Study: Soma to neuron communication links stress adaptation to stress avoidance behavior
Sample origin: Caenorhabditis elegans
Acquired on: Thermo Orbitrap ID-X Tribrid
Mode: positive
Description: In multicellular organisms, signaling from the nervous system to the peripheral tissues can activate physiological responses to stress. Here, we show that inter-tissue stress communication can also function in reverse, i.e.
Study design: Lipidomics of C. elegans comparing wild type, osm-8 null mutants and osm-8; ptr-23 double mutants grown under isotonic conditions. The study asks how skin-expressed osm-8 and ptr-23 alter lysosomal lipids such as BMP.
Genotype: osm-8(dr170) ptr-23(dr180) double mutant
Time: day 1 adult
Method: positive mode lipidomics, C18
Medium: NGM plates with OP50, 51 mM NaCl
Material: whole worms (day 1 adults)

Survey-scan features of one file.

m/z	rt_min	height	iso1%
534.2884	1.56	2.2e5	-
506.2571	1.56	2.2e5	-
444.2586	1.56	1.8e5	-
441.2790	1.56	1.6e5	-
327.1413	1.56	1.6e5	-
253.2161	1.59	2.6e5	-
674.3645	1.59	2.4e5	-
444.2954	1.59	1.6e5	-
251.2004	1.61	8.2e5	19
348.2016	1.61	3.0e5	-
576.3690	1.61	2.7e5	-
494.2962	1.61	2.1e5	-
309.2787	1.61	2.0e5	-
374.2535	1.64	2.4e5	-
476.2853	1.64	2.2e5	-
491.2871	1.64	2.1e5	-
361.1960	1.64	1.9e5	-
383.1675	1.64	1.8e5	-
516.2428	1.64	1.7e5	-
266.1498	1.66	1.4e6	12
474.3058	1.66	5.2e5	24
559.3007	1.66	5.0e5	44
492.3077	1.66	4.5e5	30
641.4369	1.66	4.2e5	40
711.4061	1.66	2.9e5	41
600.3274	1.66	2.2e5	-
656.3553	1.66	2.0e5	-
413.1957	1.66	1.9e5	-
564.2564	1.66	1.8e5	-
352.1965	1.66	1.8e5	-
502.3370	1.66	1.7e5	-
489.2092	1.69	1.6e6	29
395.2062	1.69	1.2e6	19
452.3216	1.69	1.2e6	24
467.2273	1.69	1.1e6	23
554.3320	1.69	9.5e5	30
525.2804	1.69	5.2e5	43
376.2329	1.69	4.8e5	-
696.3870	1.69	4.4e5	47
587.3323	1.69	3.6e5	44
568.3476	1.69	3.3e5	-
510.2696	1.69	3.1e5	-
457.2772	1.69	2.8e5	-
251.1279	1.69	2.6e5	-
402.2848	1.69	1.7e5	-
362.2173	1.71	9.2e5	-
418.2434	1.71	3.2e5	-
414.2268	1.71	3.2e5	-
294.2063	1.71	2.6e5	-
442.2580	1.71	2.4e5	-
321.2787	1.71	2.1e5	-
376.1966	1.71	1.9e5	-
319.1945	1.71	1.7e5	-
384.3107	1.74	1.3e6	26
857.4635	1.74	3.6e5	49
310.2350	1.74	2.9e5	-
416.2640	1.74	2.3e5	-
345.1907	1.74	1.7e5	-
446.3262	1.76	1.5e6	32
298.3467	1.76	1.2e6	19
388.2415	1.76	6.1e5	28
367.3205	1.76	3.5e5	-
384.3471	1.76	2.9e5	-
255.2318	1.76	1.9e5	-
305.2474	1.76	1.7e5	-
616.4630	1.76	1.7e5	-
433.1774	1.79	1.2e6	29
478.2353	1.79	1.0e6	31
256.2270	1.79	8.0e5	19
450.2040	1.79	4.8e5	35
491.2308	1.79	3.2e5	-
472.2903	1.81	1.4e6	28
267.2318	1.81	7.6e5	20
572.4366	1.81	2.4e5	-
904.5501	1.81	2.2e5	62
294.8609	1.81	1.7e5	-
728.4128	1.81	1.6e5	-
564.3058	1.84	1.3e6	34
503.3245	1.84	1.2e6	26
323.2580	1.84	8.6e5	23
528.4104	1.84	3.3e5	-
522.2588	1.84	2.5e5	-
478.3009	1.84	2.3e5	-
274.2740	1.84	2.1e5	-
349.2735	1.84	1.9e5	-
480.3082	1.86	1.8e6	28
336.2016	1.86	4.6e5	-
372.3107	1.86	4.2e5	-
422.3264	1.86	3.6e5	40
340.2845	1.86	2.3e5	-
323.2216	1.86	2.2e5	-
363.2208	1.86	1.9e5	-
640.3607	1.89	1.2e6	36
561.3638	1.89	1.1e6	19
484.3842	1.89	4.6e5	27
1121.7205	1.89	3.9e5	67
374.3264	1.89	2.1e5	-
371.3267	1.89	2.0e5	-
530.3232	1.89	1.6e5	-
440.3580	1.91	6.0e5	26
645.9371	1.91	5.0e5	38
316.1754	1.91	2.7e5	-
257.1383	1.91	2.3e5	-
431.2947	1.91	1.9e5	-
378.2121	1.94	1.2e6	-
318.1910	1.94	8.3e5	-
357.2145	1.94	8.3e5	48
735.4036	1.94	7.1e5	38
268.2634	1.94	5.4e5	21
286.2739	1.94	5.0e5	-
385.1832	1.94	2.1e5	-
396.3318	1.97	6.6e5	24
438.2611	1.97	2.7e5	-
325.2008	1.97	2.3e5	-
294.2427	1.97	2.1e5	-
313.1433	1.97	2.0e5	-
605.8918	1.97	1.7e5	-
567.3637	1.99	1.2e6	29
476.2767	1.99	6.5e5	31
352.3057	1.99	5.6e5	17
598.3821	1.99	4.3e5	23
646.4388	1.99	3.8e5	49
430.9605	1.99	3.2e5	-
336.3108	1.99	3.1e5	-
540.3060	1.99	2.7e5	40
380.3369	1.99	2.3e5	-
331.2168	1.99	2.3e5	-
357.2610	1.99	2.1e5	-
654.3765	1.99	1.7e5	-
367.2841	1.99	1.7e5	-
503.1139	1.99	1.7e5	-
379.3052	1.99	1.6e5	-
468.3083	2.02	1.6e6	27
267.1719	2.02	1.1e6	13
335.2791	2.02	7.4e5	21
269.2474	2.02	6.0e5	16
561.8655	2.02	5.7e5	-
328.2036	2.02	3.6e5	-
286.1566	2.02	2.7e5	-
424.3631	2.02	2.2e5	-
528.2717	2.02	1.8e5	-
291.2529	2.04	1.4e6	16
506.3234	2.04	5.9e5	28
308.2794	2.04	5.2e5	-
616.3603	2.04	2.9e5	-
468.3893	2.04	1.9e5	-
398.3264	2.07	5.0e5	19
334.1780	2.07	3.8e5	-
668.3925	2.07	2.6e5	-
448.3420	2.07	2.4e5	-
512.4154	2.07	1.6e5	-
381.3357	2.09	1.6e5	-
666.3767	2.12	3.2e5	-
698.4027	2.12	2.3e5	-
326.2689	2.12	1.9e5	-
426.2615	2.14	5.8e5	22
682.3712	2.14	4.4e5	37
798.3901	2.14	1.9e5	-
341.1568	2.14	1.8e5	-
736.4192	2.14	1.7e5	-
324.2168	2.17	1.4e6	19
452.2770	2.17	6.0e5	18
579.2926	2.17	4.1e5	33
313.2364	2.17	3.6e5	-
395.0997	2.17	2.8e5	-
331.2478	2.17	2.4e5	-
605.3898	2.17	2.0e5	-
630.4785	2.17	1.8e5	-
292.2245	2.17	1.7e5	-
259.1903	2.17	1.6e5	-
332.3311	2.19	1.0e6	24
399.2503	2.19	8.6e5	17
317.1149	2.19	6.9e5	16
386.3263	2.22	5.5e5	22
258.2426	2.24	7.9e5	-
566.3215	2.24	3.5e5	-
586.4524	2.24	3.1e5	33
314.2689	2.24	3.0e5	-
516.3057	2.24	1.9e5	-
740.4728	2.24	1.6e5	-
692.3920	2.27	4.5e5	51
295.2630	2.27	4.2e5	-
316.2845	2.27	3.7e5	-
391.3205	2.27	2.4e5	-
634.3706	2.27	2.1e5	-
329.1569	2.27	1.9e5	-
466.2645	2.27	1.6e5	-
542.4261	2.30	4.9e5	30
320.2584	2.30	3.4e5	-
922.5068	2.30	2.6e5	-
434.2382	2.30	2.4e5	-
1040.6261	2.30	1.6e5	-
440.2770	2.32	7.1e5	-
498.3999	2.32	6.7e5	29
598.8840	2.32	2.9e5	-
351.2893	2.32	2.4e5	-
424.3420	2.35	9.4e5	25
454.3737	2.35	8.8e5	26
300.3260	2.35	4.1e5	21
452.2770	2.35	3.4e5	-
